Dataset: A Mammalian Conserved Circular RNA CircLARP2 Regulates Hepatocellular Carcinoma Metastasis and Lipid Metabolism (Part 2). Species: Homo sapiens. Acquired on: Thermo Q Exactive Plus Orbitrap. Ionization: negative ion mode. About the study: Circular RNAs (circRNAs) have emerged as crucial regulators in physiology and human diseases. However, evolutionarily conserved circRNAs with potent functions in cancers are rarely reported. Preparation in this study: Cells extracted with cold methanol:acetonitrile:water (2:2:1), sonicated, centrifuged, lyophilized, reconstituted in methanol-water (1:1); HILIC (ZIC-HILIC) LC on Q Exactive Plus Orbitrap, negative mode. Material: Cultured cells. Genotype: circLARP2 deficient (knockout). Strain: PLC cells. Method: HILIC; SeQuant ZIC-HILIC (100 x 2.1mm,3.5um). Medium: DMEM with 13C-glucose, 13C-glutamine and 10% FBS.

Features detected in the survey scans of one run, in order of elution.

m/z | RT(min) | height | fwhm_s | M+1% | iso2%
928.835 | 11.15 | 6.0e5 | 20 | - | -
996.822 | 11.15 | 2.8e5 | 11 | - | -
742.831 | 11.15 | 2.3e5 | 6 | 19 | -
861.851 | 11.15 | 2.0e5 | 9 | - | -
826.854 | 11.15 | 1.6e5 | 3 | - | -
101.924 | 11.15 | 1.5e5 | 4 | - | -
918.806 | 11.16 | 2.6e5 | 17 | 24 | -
392.865 | 11.16 | 1.7e5 | 24 | - | -
129.976 | 11.16 | 8.6e5 | 2 | - | -
714.844 | 11.16 | 7.8e5 | 20 | - | -
648.853 | 11.16 | 3.5e5 | 19 | - | -
673.875 | 11.16 | 2.3e5 | 14 | - | -
726.877 | 11.16 | 1.8e5 | 5 | - | -
634.888 | 11.16 | 1.5e5 | 5 | - | -
605.888 | 11.17 | 3.2e5 | 34 | 14 | -
118.030 | 11.20 | 4.7e5 | 50 | - | -
104.954 | 11.20 | 4.1e5 | 35 | - | -
850.819 | 11.20 | 3.7e5 | 19 | - | -
102.938 | 11.20 | 3.2e5 | 36 | - | -
860.848 | 11.21 | 9.0e5 | 20 | - | -
129.976 | 11.21 | 9.0e5 | 3 | - | -
492.915 | 11.21 | 4.2e5 | 21 | - | -
134.865 | 11.21 | 4.1e5 | 125 | - | -
590.902 | 11.21 | 3.0e5 | 12 | - | -
741.864 | 11.21 | 1.9e5 | 3 | - | -
986.794 | 11.21 | 1.7e5 | 10 | - | -
228.903 | 11.21 | 1.6e5 | 3 | - | -
758.866 | 11.21 | 1.4e5 | 11 | - | -
579.872 | 11.21 | 1.4e5 | 7 | - | -
647.860 | 11.21 | 1.4e5 | 2 | - | -
102.957 | 11.23 | 9.3e5 | 4 | - | -
784.829 | 11.23 | 1.7e5 | 15 | - | -
657.889 | 11.25 | 4.1e5 | 20 | - | -
725.876 | 11.25 | 3.4e5 | 19 | - | -
878.616 | 11.26 | 1.6e5 | 6 | - | -
856.690 | 11.26 | 1.5e5 | 3 | - | -
129.976 | 11.27 | 7.5e5 | 2 | - | -
568.840 | 11.31 | 1.8e5 | 19 | - | -
852.817 | 11.31 | 1.4e5 | 11 | - | -
129.976 | 11.33 | 8.8e5 | 7 | - | -
159.975 | 11.33 | 8.4e5 | 5 | - | -
104.954 | 11.33 | 4.0e5 | 8 | - | -
121.029 | 11.33 | 4.0e5 | 67 | - | -
156.981 | 11.33 | 3.3e5 | 4 | - | -
782.831 | 11.34 | 5.9e5 | 25 | 16 | -
716.841 | 11.34 | 2.7e5 | 20 | - | -
793.863 | 11.34 | 2.5e5 | 19 | - | -
628.890 | 11.34 | 2.3e5 | 5 | - | -
223.798 | 11.34 | 1.6e5 | 2 | - | -
863.565 | 11.34 | 1.5e5 | 5 | - | -
826.854 | 11.34 | 1.5e5 | 5 | - | -
868.582 | 11.34 | 1.4e5 | 3 | - | -
859.691 | 11.39 | 3.7e5 | 4 | 50 | 35
927.679 | 11.39 | 2.1e5 | 4 | 65 | 47
134.047 | 11.39 | 2.0e5 | 28 | - | -
129.976 | 11.42 | 7.1e5 | 2 | - | -
132.868 | 11.47 | 6.8e5 | 9 | - | -
104.954 | 11.47 | 4.0e5 | 5 | - | -
129.976 | 11.48 | 9.3e5 | 11 | - | -
113.989 | 11.48 | 5.3e5 | 72 | - | -
200.859 | 11.48 | 2.6e5 | 18 | - | -
866.576 | 11.49 | 1.6e5 | 10 | - | -
139.007 | 11.54 | 1.6e5 | 17 | - | -
132.868 | 11.56 | 6.2e5 | 3 | - | -
132.868 | 11.58 | 4.8e5 | 1 | - | -
590.902 | 11.61 | 3.3e5 | 58 | - | -
132.868 | 11.65 | 7.2e5 | 8 | - | -
385.939 | 11.67 | 8.4e5 | 61 | - | -
521.914 | 11.67 | 8.3e5 | 61 | - | -
605.888 | 11.67 | 4.3e5 | 58 | - | -
674.844 | 11.67 | 2.6e5 | 25 | - | -
568.840 | 11.67 | 2.3e5 | 13 | - | -
826.854 | 11.68 | 2.2e5 | 3 | - | -
323.909 | 11.68 | 1.5e5 | 11 | - | -
512.878 | 11.68 | 5.4e5 | 58 | - | -
658.889 | 11.68 | 1.9e5 | 14 | - | -
498.913 | 11.68 | 1.6e5 | 5 | - | -
438.943 | 11.69 | 1.8e5 | 15 | - | -
228.903 | 11.69 | 1.6e5 | 39 | - | -
312.909 | 11.69 | 1.4e5 | 11 | - | -
772.803 | 11.71 | 1.7e5 | 11 | - | -
821.840 | 11.71 | 1.5e5 | 6 | - | -
131.944 | 11.74 | 9.3e5 | 5 | - | -
132.868 | 11.74 | 6.2e5 | 2 | - | -
669.267 | 11.74 | 2.2e5 | 13 | - | -
533.292 | 11.75 | 8.1e5 | 11 | - | -
601.279 | 11.75 | 3.2e5 | 12 | - | -
636.827 | 11.76 | 1.8e5 | 13 | - | -
737.254 | 11.76 | 1.7e5 | 13 | - | -
589.901 | 11.76 | 7.7e5 | 59 | - | -
132.868 | 11.76 | 6.5e5 | 6 | - | -
444.891 | 11.76 | 4.8e5 | 60 | - | -
469.913 | 11.76 | 4.8e5 | 58 | 8 | -
466.307 | 11.78 | 7.9e5 | 13 | - | -
250.964 | 11.78 | 3.9e5 | 63 | - | -
534.295 | 11.78 | 2.3e5 | 9 | - | -
511.885 | 11.79 | 1.8e5 | 2 | - | -
694.635 | 11.81 | 1.6e5 | 3 | 55 | -
132.868 | 11.86 | 7.0e5 | 5 | - | -
696.877 | 11.86 | 1.9e5 | 8 | - | -
453.926 | 11.87 | 8.5e5 | 59 | 41 | -
131.944 | 11.87 | 7.8e5 | 17 | - | -
537.901 | 11.87 | 4.6e5 | 33 | - | -
793.864 | 11.87 | 2.6e5 | 13 | - | -
929.839 | 11.87 | 1.5e5 | 8 | - | -
742.831 | 11.87 | 1.5e5 | 3 | - | -
714.844 | 11.87 | 8.3e5 | 58 | - | -
579.872 | 11.87 | 1.6e5 | 3 | - | -
136.863 | 11.89 | 2.4e5 | 3 | - | -
284.877 | 11.89 | 1.8e5 | 19 | - | -
181.976 | 11.93 | 2.7e5 | 62 | - | -
132.868 | 11.95 | 6.1e5 | 2 | - | -
453.003 | 11.97 | 1.5e5 | 7 | - | -
265.950 | 11.97 | 5.4e5 | 61 | - | -
928.835 | 11.98 | 7.6e5 | 35 | - | -
784.829 | 11.98 | 2.5e5 | 20 | - | -
852.818 | 11.98 | 2.2e5 | 1 | - | -
741.863 | 11.98 | 2.0e5 | 46 | - | -
116.921 | 11.99 | 8.8e5 | 2 | - | -
114.990 | 11.99 | 2.6e5 | 65 | - | -
432.865 | 11.99 | 1.9e5 | 58 | - | -
753.852 | 11.99 | 1.5e5 | 3 | 37 | -
333.938 | 12.02 | 8.5e5 | 61 | - | -
401.925 | 12.02 | 5.4e5 | 59 | - | -
657.889 | 12.02 | 5.3e5 | 37 | - | -
725.876 | 12.02 | 3.9e5 | 33 | - | -
302.969 | 12.02 | 2.1e5 | 34 | - | -
298.887 | 12.02 | 2.0e5 | 13 | - | -
502.850 | 12.02 | 1.6e5 | 8 | - | -
580.866 | 12.03 | 4.7e5 | 59 | - | -
648.854 | 12.03 | 3.8e5 | 58 | - | -
370.956 | 12.03 | 1.5e5 | 33 | - | -
132.868 | 12.04 | 7.4e5 | 5 | - | -
386.940 | 12.04 | 3.2e5 | 58 | - | -
522.914 | 12.04 | 3.1e5 | 60 | - | -
986.794 | 12.04 | 2.1e5 | 18 | - | -
782.832 | 12.05 | 6.6e5 | 57 | - | -
104.954 | 12.05 | 5.0e5 | 55 | - | -
850.819 | 12.05 | 4.9e5 | 54 | - | -
296.890 | 12.05 | 2.7e5 | 59 | - | -
500.853 | 12.05 | 2.1e5 | 27 | - | -
787.847 | 12.05 | 1.7e5 | 2 | - | -
918.807 | 12.08 | 3.4e5 | 53 | 30 | -
889.582 | 12.10 | 1.9e5 | 13 | - | -
398.987 | 12.10 | 1.6e5 | 20 | - | -
492.915 | 12.11 | 5.5e5 | 50 | - | -
758.867 | 12.11 | 2.0e5 | 15 | - | -
119.947 | 12.11 | 1.4e5 | 37 | - | -
376.903 | 12.11 | 5.5e5 | 60 | - | -
318.952 | 12.11 | 4.1e5 | 63 | - | -
996.823 | 12.11 | 3.6e5 | 45 | - | -
673.875 | 12.11 | 2.7e5 | 57 | - | -
726.878 | 12.11 | 1.8e5 | 11 | - | -
686.895 | 12.11 | 1.4e5 | 4 | - | -
132.868 | 12.12 | 7.0e5 | 3 | - | -
560.903 | 12.12 | 5.2e5 | 27 | 12 | -
263.012 | 12.12 | 3.3e5 | 21 | - | -
628.890 | 12.12 | 2.6e5 | 34 | - | -
331.000 | 12.12 | 2.3e5 | 54 | - | -
861.851 | 12.12 | 2.0e5 | 53 | - | -
131.944 | 12.15 | 7.0e5 | 14 | - | -
113.981 | 12.15 | 1.4e5 | 34 | - | -
113.989 | 12.15 | 5.4e5 | 33 | - | -
160.974 | 12.15 | 1.7e5 | 1 | - | -
127.038 | 12.15 | 1.5e5 | 36 | - | -
716.841 | 12.17 | 2.9e5 | 55 | - | -
364.877 | 12.17 | 1.8e5 | 12 | - | -
170.944 | 12.17 | 5.4e5 | 60 | - | -
704.815 | 12.17 | 1.7e5 | 3 | - | -
809.851 | 12.17 | 1.5e5 | 24 | - | -
220.965 | 12.21 | 2.9e5 | 58 | - | -
240.929 | 12.21 | 7.7e5 | 62 | - | -
197.963 | 12.21 | 3.4e5 | 48 | - | -
288.953 | 12.23 | 6.0e5 | 62 | - | -
424.928 | 12.23 | 5.4e5 | 59 | - | -
356.940 | 12.23 | 5.1e5 | 21 | - | -
234.981 | 12.23 | 2.2e5 | 33 | - | -
172.941 | 12.23 | 2.1e5 | 33 | - | -
132.942 | 12.23 | 2.0e5 | 13 | - | -
506.931 | 12.23 | 1.5e5 | 8 | - | -
116.921 | 12.31 | 8.7e5 | 2 | - | -
110.976 | 12.35 | 2.7e5 | 38 | - | -
602.931 | 12.47 | 1.8e5 | 9 | - | -
881.519 | 12.47 | 1.8e5 | 15 | 63 | -
132.868 | 12.53 | 5.6e5 | 2 | - | -
771.518 | 12.54 | 2.8e5 | 9 | - | -
751.523 | 12.54 | 2.7e5 | 9 | - | -
777.538 | 12.54 | 2.3e5 | 10 | 44 | -
746.506 | 12.54 | 1.5e5 | 11 | - | -
753.529 | 12.54 | 1.5e5 | 7 | - | -
748.512 | 12.54 | 1.4e5 | 10 | 53 | 35
745.503 | 12.55 | 3.7e5 | 8 | - | -
132.868 | 12.58 | 5.9e5 | 4 | - | -
123.902 | 12.58 | 2.6e5 | 43 | - | -
223.798 | 12.58 | 1.5e5 | 2 | - | -
132.868 | 12.63 | 6.7e5 | 4 | - | -
148.061 | 12.63 | 5.2e5 | 17 | - | -
158.986 | 12.63 | 2.6e5 | 50 | - | -
952.525 | 12.67 | 2.3e5 | 18 | - | -
284.267 | 12.67 | 1.6e5 | 5 | - | -
